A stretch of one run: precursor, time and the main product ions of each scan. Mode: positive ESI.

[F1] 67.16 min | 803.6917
183.9668	100
184.9732	19
186.0624	8
661.8494	3
662.7899	50
679.7667	5
743.6638	9
744.6857	3
745.7535	4
760.7108	3
768.0312	3
785.1205	8
785.7806	37
786.8387	3

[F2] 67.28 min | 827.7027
183.9950	100
767.7595	4
768.6924	6
769.9007	3
809.7493	38

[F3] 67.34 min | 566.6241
125.0526	2
139.0729	2
153.1204	4
267.2784	3
282.3271	5
300.3298	3
547.9343	2
549.5366	100

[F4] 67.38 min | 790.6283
183.9938	100
185.0132	14
186.0241	4
605.6723	49
649.7001	8
666.7612	12
731.7294	4
771.8096	3
772.8161	5
773.7135	3

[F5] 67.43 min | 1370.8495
648.5575	24
769.5135	33
812.8782	19
859.1367	20
923.9420	24
1009.0721	23
1238.3513	36
1309.4973	57
1311.1360	23
1327.3403	21
1334.4854	40
1352.7754	100
1353.7853	60
1354.7872	19

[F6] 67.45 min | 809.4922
340.0442	16
435.4722	100
750.7587	4
792.3511	16

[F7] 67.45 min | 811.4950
184.0392	15
340.1250	17
341.0329	11
342.0643	15
417.5004	45
435.5003	100
437.5374	97
627.7583	7
628.7349	5
751.6136	64
752.6926	44
754.7820	4
793.9302	29
794.6610	28

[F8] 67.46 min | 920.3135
147.0662	7
149.0453	51
167.0559	9
184.0739	9
207.0330	13
209.0122	5
221.0851	100
225.0437	79
239.0956	42
281.0518	39
295.1038	22
299.0626	37
355.0710	13
369.1230	9

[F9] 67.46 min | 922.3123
149.0453	57
167.0558	11
207.0330	14
221.0851	100
222.0856	23
223.0816	21
225.0437	79
226.0440	15
227.0396	15
239.0957	43
281.0519	33
295.1039	18
299.0626	29
300.0632	11

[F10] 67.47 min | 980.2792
149.0453	100
221.0850	78
225.0437	76
239.0957	33
266.9999	19
281.0519	86
285.0104	53
299.0626	84
341.0189	71
344.9776	33
355.0709	40
359.0295	73
400.9858	20
415.0374	22

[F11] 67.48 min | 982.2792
149.0451	100
221.0849	84
225.0433	61
239.0954	37
281.0516	74
285.0099	31
299.0626	79
341.0185	52
342.0181	29
355.0706	75
357.0706	32
359.0296	58
361.0258	29
415.0372	29

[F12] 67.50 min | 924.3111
149.0453	74
151.0419	20
221.0849	100
222.0854	40
223.0815	50
225.0436	85
226.0438	28
227.0400	45
239.0954	43
241.0924	24
281.0518	31
283.0490	23
299.0622	29
301.0599	24

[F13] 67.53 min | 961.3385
842.4555	4
875.7017	14
876.8502	8
886.8057	4
901.1104	7
901.8408	7
902.9890	7
925.0649	4
925.9581	23
926.8986	12
943.1221	15
943.9129	100
944.8644	57
945.8383	4

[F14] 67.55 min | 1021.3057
389.2566	7
390.1215	14
524.6115	100
525.7448	76
837.6754	7
875.8713	9
933.4246	6
937.0228	12
961.1161	13
961.8877	25
962.7644	20
1003.2830	14
1004.1712	31
1007.3120	7

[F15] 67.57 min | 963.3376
291.1820	23
329.2834	4
347.2708	14
655.6685	71
877.7344	4
879.7898	5
886.7535	6
902.9446	11
903.7980	19
919.7762	4
927.8613	24
928.8721	6
945.7706	100
946.9091	28

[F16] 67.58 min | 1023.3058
463.5344	19
496.5090	15
525.7864	17
851.8726	15
874.4976	16
905.6969	22
935.0638	16
938.6456	16
962.7230	14
963.7542	45
964.8331	46
965.9347	20
1005.0945	100
1006.1672	75

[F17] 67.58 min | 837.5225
146.9822	18
184.0739	47
185.0777	5
632.6361	3
652.5990	6
653.6044	34
654.6151	100
725.5674	2
777.5963	10
778.6072	48

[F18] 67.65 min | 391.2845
113.0622	30
148.9953	100
167.0040	24
261.2295	15
279.1395	90
373.4618	4

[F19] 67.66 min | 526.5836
507.8129	100
508.8095	6

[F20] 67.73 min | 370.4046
147.0627	2
161.0188	3
204.1776	4
233.1945	2
234.2811	4
243.2345	3
244.2416	5
258.2770	5
260.2124	3
274.3299	2
288.3144	4
310.2401	2
314.2945	3
352.4206	100

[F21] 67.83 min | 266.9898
111.0336	5
121.0973	5
123.1245	12
143.0899	5
165.1215	6
169.1435	10
203.1676	5
207.9585	5
209.1476	18
211.0492	8
225.1629	9
239.2496	9
248.1215	11
249.2356	100

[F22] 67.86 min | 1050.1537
524.7554	57
525.6465	100
526.5958	53

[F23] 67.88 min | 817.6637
184.0087	100
185.0149	25
186.0907	7
676.7395	6
758.6247	5
799.8071	21
800.7653	3

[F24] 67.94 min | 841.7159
183.9629	100
522.5982	2
656.6854	2
756.7172	5
764.6524	2
781.6956	4
782.6441	8
783.6624	5
794.5742	3
823.8668	37
824.6663	9

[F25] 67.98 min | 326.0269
175.1107	6
234.1902	7
238.1460	8
239.2085	6
266.0746	100
267.1926	66
280.2900	9
284.2560	10
290.2609	10
291.2728	11
298.3725	7
308.3462	52
309.3462	22
318.2789	6

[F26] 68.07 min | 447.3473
85.0245	25
99.0471	19
141.0522	80
149.0214	6
289.0863	100
307.1567	36
429.4299	3
430.9197	3

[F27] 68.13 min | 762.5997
183.9525	100
185.0045	8
185.9758	3
524.4623	2
577.5578	7
621.7451	6
638.7101	2
743.9789	2
744.8463	7
745.8401	4

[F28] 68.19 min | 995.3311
149.0451	56
167.0558	11
207.0328	15
221.0848	100
222.0853	21
223.0815	16
225.0435	78
226.0435	15
227.0390	12
239.0954	39
281.0516	34
295.1032	14
299.0622	30
300.0627	10

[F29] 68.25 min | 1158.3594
237.0405	100
281.0137	47
311.1832	51
429.4436	72
446.1841	60
532.8138	75
575.6146	61
607.3530	43
756.3967	73
830.5998	43
903.8120	63
904.5194	46
1074.7319	55
1127.4702	46

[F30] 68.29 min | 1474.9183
847.8551	39
854.5984	36
855.6610	96
871.5231	72
872.6199	73
879.5458	57
881.5490	39
898.6772	100
914.8228	36
1413.9243	42
1415.2625	77
1431.2753	44
1433.4363	38
1457.7224	60

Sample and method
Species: Homo sapiens
Acquired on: LTQ Orbitrap Velos
Sample: time: 12 h; treatment: mock infection (no virus); material: primary lung fibroblasts; method: lipidomics LC-MS/MS, positive mode, HSS T3, LTQ Orbitrap Velos
Dataset: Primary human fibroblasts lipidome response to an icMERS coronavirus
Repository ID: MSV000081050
